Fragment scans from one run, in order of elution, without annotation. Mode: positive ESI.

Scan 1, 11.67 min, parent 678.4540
mz,intensity
678.454,100
496.325,10
438.293,9
409.265,8
117.095,7
389.252,6
563.377,6
583.387,6
380.244,6
675.452,6
431.279,6
175.134,5
554.870,5
467.813,5
547.357,5
460.303,5
402.262,5
548.356,5
675.953,5
554.374,5
447.293,5
636.406,5
525.852,5
518.344,5
468.304,5
99.085,5
489.324,4
621.417,4

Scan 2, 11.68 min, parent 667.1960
mz,intensity
667.196,100
438.290,11
409.271,9
554.370,9
117.095,7
525.353,7
496.328,7
226.953,7
467.313,7
612.412,6
583.395,5
505.330,5
431.277,5
158.967,5
380.246,5
489.325,5
621.415,4
175.136,4
540.354,4
417.265,4
388.248,4
526.351,4
562.371,4
525.853,4
555.366,4
490.324,4
613.407,4
504.330,4

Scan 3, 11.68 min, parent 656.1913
mz,intensity
656.191,100
453.293,6
525.349,5
467.311,5
438.288,5
482.315,5
467.810,4
496.328,4
569.380,4
563.370,3
505.327,3
233.177,3
175.135,3
468.299,3
419.263,3
496.835,3
504.330,3
497.325,3
562.372,3
389.252,3
540.358,3
652.931,3
366.234,3
651.438,3
570.374,3
519.338,3
117.094,3
534.336,3

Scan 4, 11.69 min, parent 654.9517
mz,intensity
652.937,100
652.685,89
651.433,83
453.298,83
652.437,73
447.288,65
175.136,62
489.319,60
438.288,55
525.353,54
476.301,53
554.378,51
511.842,50
621.402,50
467.309,50
424.276,49
623.400,49
468.303,48
525.856,48
563.377,48
649.435,48
482.314,47
117.095,46
133.091,46
652.190,44
548.360,43
419.259,42
569.877,42

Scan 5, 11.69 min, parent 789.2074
mz,intensity
789.208,100
740.508,5
446.286,5
562.372,5
409.267,4
504.329,4
533.350,4
496.331,4
447.295,4
740.182,3
725.496,3
175.137,3
467.309,3
591.388,3
438.287,3
725.835,3
446.788,3
563.372,3
417.269,3
186.128,3
475.307,3
621.415,3
117.095,3
695.452,3
157.124,3
525.349,3
380.248,3
554.377,3

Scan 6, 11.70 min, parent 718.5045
mz,intensity
467.311,100
447.294,96
438.290,91
117.095,90
505.335,89
496.333,78
409.270,77
679.461,76
525.353,75
380.247,74
563.377,72
175.137,72
621.419,72
389.253,67
714.977,57
554.372,50
233.177,42
467.812,40
351.227,39
99.085,38
715.228,36
186.127,35
115.079,34
157.125,34
525.856,33
313.201,32
496.836,31
583.395,29

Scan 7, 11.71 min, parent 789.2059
mz,intensity
789.208,100
117.095,6
417.268,6
725.495,5
475.305,5
467.314,4
679.461,4
740.507,4
504.330,4
591.393,4
621.417,4
562.367,4
737.503,4
409.270,4
533.346,4
175.136,4
157.125,4
525.353,4
740.175,3
753.498,3
505.331,3
447.296,3
438.291,3
389.254,3
725.840,3
740.844,3
446.288,3
388.246,3

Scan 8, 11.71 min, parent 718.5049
mz,intensity
438.289,100
447.294,91
496.332,88
505.335,84
117.095,82
563.377,79
389.253,78
467.311,78
679.460,73
409.269,70
714.978,65
525.354,63
621.418,62
175.137,59
380.248,59
554.375,44
233.178,44
186.127,42
715.227,42
467.814,36
496.835,35
157.126,35
99.085,33
157.106,32
583.391,32
438.791,32
371.243,30
409.770,29

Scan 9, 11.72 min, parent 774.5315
mz,intensity
774.533,100
725.834,17
725.498,12
726.167,7
424.274,6
175.137,5
438.287,5
511.338,5
467.310,5
453.299,4
409.268,4
505.333,4
767.510,4
754.852,4
482.317,4
737.501,4
389.253,4
226.957,4
621.422,4
511.837,3
540.357,3
540.861,3
726.503,3
117.095,3
482.818,3
535.341,3
496.330,3
419.262,3

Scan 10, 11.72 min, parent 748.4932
mz,intensity
725.833,100
725.498,94
726.169,70
726.504,35
745.180,29
745.513,27
744.846,21
726.833,18
745.848,9
746.194,6
727.172,4
725.751,4
725.969,3
746.499,2
744.494,2
453.294,2

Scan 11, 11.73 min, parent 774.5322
mz,intensity
774.533,100
725.834,12
726.168,8
725.502,7
117.095,6
482.316,5
453.298,5
424.275,5
438.290,4
511.338,4
467.311,4
175.138,4
389.251,4
395.253,4
679.460,4
540.354,4
447.294,4
409.265,3
496.334,3
525.349,3
709.474,3
157.126,3
438.791,3
737.502,3
380.253,3
419.266,3
726.506,3
621.417,3

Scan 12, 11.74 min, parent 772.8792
mz,intensity
725.834,100
725.500,76
726.172,73
511.339,50
769.862,44
117.095,41
679.459,37
467.311,34
482.316,34
424.274,33
438.291,32
737.507,31
621.420,31
453.296,30
447.293,30
769.526,30
767.512,30
770.199,29
540.357,28
409.272,28
525.350,28
477.308,25
563.375,25
395.256,25
726.502,25
226.957,24
651.430,23
175.137,23

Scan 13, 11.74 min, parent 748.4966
mz,intensity
725.834,100
725.500,82
726.168,69
745.182,43
745.515,33
744.844,33
726.503,32
726.838,16
745.850,16
746.182,6
746.517,3
727.169,3
726.055,2

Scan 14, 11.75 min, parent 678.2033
mz,intensity
678.205,100
117.096,15
525.360,15
496.328,15
467.307,11
554.868,9
675.451,9
675.955,9
659.197,8
505.332,8
438.291,8
554.368,8
431.280,7
525.851,6
380.244,6
380.749,6
157.127,6
583.393,6
115.081,6
409.269,6
676.456,6
433.270,6
438.791,6
177.117,6
496.834,6
549.353,6
497.319,5
446.292,5

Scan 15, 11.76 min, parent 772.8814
mz,intensity
725.833,100
725.495,99
726.167,96
482.315,66
117.096,61
157.125,61
511.337,60
447.295,56
453.296,54
525.353,50
540.359,47
395.249,47
424.273,47
409.265,46
496.333,43
769.519,43
438.292,43
477.302,42
175.137,42
226.954,42
186.127,41
767.517,41
737.497,40
389.250,40
99.085,40
769.863,40
569.375,39
726.507,39

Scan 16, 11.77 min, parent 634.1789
mz,intensity
634.178,100
226.954,31
158.967,14
631.411,13
630.923,9
632.409,9
630.676,7
90.981,6
409.266,6
438.298,6
489.331,5
424.276,5
431.286,4
562.369,4
482.320,4
518.341,4
569.379,4
417.267,3
460.307,3
447.290,3
631.171,3
496.334,3
490.315,3
410.271,3
429.283,3
632.098,3
331.202,3
540.361,3

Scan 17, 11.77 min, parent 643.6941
mz,intensity
641.422,100
640.913,97
640.414,72
496.329,58
438.289,44
641.927,40
460.301,40
641.677,40
583.902,37
519.335,36
363.202,34
117.096,33
525.850,31
554.374,31
424.272,30
410.262,29
505.334,29
489.313,29
175.137,29
634.424,28
547.869,28
525.351,27
425.267,27
402.264,27
395.249,26
81.038,26
157.129,26
431.278,25

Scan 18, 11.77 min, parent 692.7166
mz,intensity
692.713,100
689.207,29
689.460,25
689.715,17
689.966,12
175.137,9
555.367,7
115.078,7
533.357,6
468.306,6
226.955,6
497.323,6
117.096,6
417.767,6
446.283,6
690.452,6
688.957,6
690.214,6
678.208,6
438.290,5
584.389,5
87.050,5
447.277,5
432.268,5
482.316,5
613.408,5
424.271,5
504.333,5

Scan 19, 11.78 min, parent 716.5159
mz,intensity
714.980,100
714.728,98
714.479,62
467.311,36
409.271,33
447.292,32
438.287,32
505.335,28
525.350,27
117.095,26
389.251,22
175.136,22
380.248,22
496.335,21
496.835,21
467.813,20
679.459,20
554.372,18
621.423,17
186.127,14
438.792,14
554.878,14
157.126,14
563.375,14
583.395,13
409.769,13
351.227,11
115.080,11

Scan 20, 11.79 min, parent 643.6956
mz,intensity
640.410,100
640.918,76
641.419,58
467.310,44
438.291,41
525.356,39
431.286,39
496.325,38
117.095,35
409.271,35
576.384,31
518.348,30
554.369,28
380.250,27
447.292,26
519.341,26
496.835,25
490.316,25
547.865,25
489.317,24
460.299,24
641.689,24
338.203,24
554.876,23
612.413,23
583.395,23
555.373,23
641.921,23

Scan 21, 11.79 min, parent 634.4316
mz,intensity
634.430,100
226.955,24
158.967,13
631.409,10
632.417,6
554.373,6
525.350,5
467.308,5
90.980,4
432.270,4
460.307,4
482.318,4
496.325,4
438.283,4
461.300,4
417.766,3
409.271,3
380.248,3
377.221,3
345.214,3
584.389,3
585.389,3
518.344,3
541.366,3
403.246,3
489.321,3
186.128,3
447.296,3

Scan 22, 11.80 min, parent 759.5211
mz,intensity
759.523,100
740.506,12
740.174,10
489.324,8
117.096,7
460.305,7
467.309,7
740.848,7
431.281,6
447.294,6
518.346,5
409.269,5
438.287,5
756.499,5
621.418,5
576.388,5
402.259,5
723.492,5
737.505,5
380.250,5
547.364,4
741.182,4
433.279,4
491.320,4
99.085,4
157.125,4
679.466,4
525.354,4

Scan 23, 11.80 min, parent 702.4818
mz,intensity
226.954,100
700.218,47
702.485,39
699.457,38
698.954,38
175.136,34
117.096,34
681.956,32
699.964,30
431.284,27
700.472,25
158.968,25
438.291,24
409.273,23
679.456,23
489.325,22
621.413,21
497.330,21
505.332,21
467.308,21
682.213,20
525.352,19
563.378,19
496.836,19
482.318,17
519.334,17
447.285,17
613.408,17

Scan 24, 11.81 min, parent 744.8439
mz,intensity
744.847,100
725.836,94
725.498,84
726.167,55
741.177,43
726.502,29
741.509,22
467.312,13
741.847,12
737.505,11
438.292,11
409.270,10
496.330,10
740.840,9
726.841,9
447.294,9
505.334,9
117.096,8
679.465,7
563.376,7
525.351,7
554.378,7
438.791,6
389.253,6
175.137,6
87.049,6
380.250,5
525.854,5

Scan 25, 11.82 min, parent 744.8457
mz,intensity
744.847,100
725.835,74
725.499,70
726.171,45
741.178,34
741.514,25
726.504,20
496.331,12
467.311,11
438.290,11
409.270,10
679.460,9
621.419,9
740.847,8
389.254,8
467.811,7
380.249,7
525.353,7
505.338,7
447.292,7
175.136,7
496.835,7
737.500,7
186.128,7
726.839,6
351.226,6
117.096,6
563.378,6

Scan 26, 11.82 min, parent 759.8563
mz,intensity
759.857,100
740.509,6
438.291,6
740.176,6
460.305,5
402.262,5
547.365,5
518.343,5
467.312,5
117.095,5
489.326,5
496.334,5
409.272,4
447.291,4
740.848,4
175.137,4
525.354,4
431.281,4
621.421,4
737.506,4
679.463,3
496.838,3
665.448,3
505.331,3
433.280,3
489.827,3
460.807,3
467.816,3

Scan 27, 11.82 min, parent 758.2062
mz,intensity
755.188,100
467.313,75
117.096,72
755.525,67
754.848,63
460.305,55
431.285,50
438.293,49
447.292,47
554.374,45
737.504,45
756.501,44
496.330,44
518.347,42
665.444,42
505.335,41
175.137,40
402.262,38
679.464,37
157.126,37
409.274,37
489.322,36
373.243,36
723.489,36
576.388,35
460.807,35
740.174,35
607.405,34

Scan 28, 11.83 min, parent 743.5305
mz,intensity
740.510,100
740.844,64
740.174,56
741.177,37
725.498,29
725.834,28
726.169,17
741.512,16
467.311,8
496.329,6
737.504,6
438.291,6
409.270,5
380.249,5
679.461,5
389.253,5
447.291,5
583.394,5
741.850,5
726.501,5
563.374,4
505.336,4
525.354,4
496.832,4
621.419,4
175.137,4
117.094,4
467.813,3

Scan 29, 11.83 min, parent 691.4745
mz,intensity
689.459,100
688.961,64
689.212,63
689.716,49
226.956,42
117.095,37
505.332,32
133.091,32
533.353,31
678.462,29
175.136,28
432.273,28
447.296,28
489.321,28
115.081,27
233.181,27
555.867,26
518.340,26
562.372,26
490.317,25
554.877,25
475.310,24
497.322,24
621.415,23
655.950,23
99.084,23
555.366,23
409.270,23

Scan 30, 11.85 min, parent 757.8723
mz,intensity
438.294,100
755.187,84
489.326,80
389.252,75
460.304,74
409.272,74
679.462,73
723.490,73
431.280,70
563.378,66
117.095,65
467.312,64
373.241,63
402.263,63
621.420,63
157.127,60
547.370,58
755.519,58
737.500,57
467.812,57
496.332,56
491.319,56
505.334,55
186.129,52
518.347,52
740.178,51
665.448,50
518.846,50

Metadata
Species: Mus musculus
MS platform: impact
Health: Chagas disease (infected)
Treatment: Trypanosoma cruzi infection (CL+Luc)
Infection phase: post
Method: LC-MS C18 positive ESI, maXis Impact
Time: day 90 post-infection
Extract: 50% methanol
Material: feces
Latitude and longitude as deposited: 32.84 N, 117.26 W
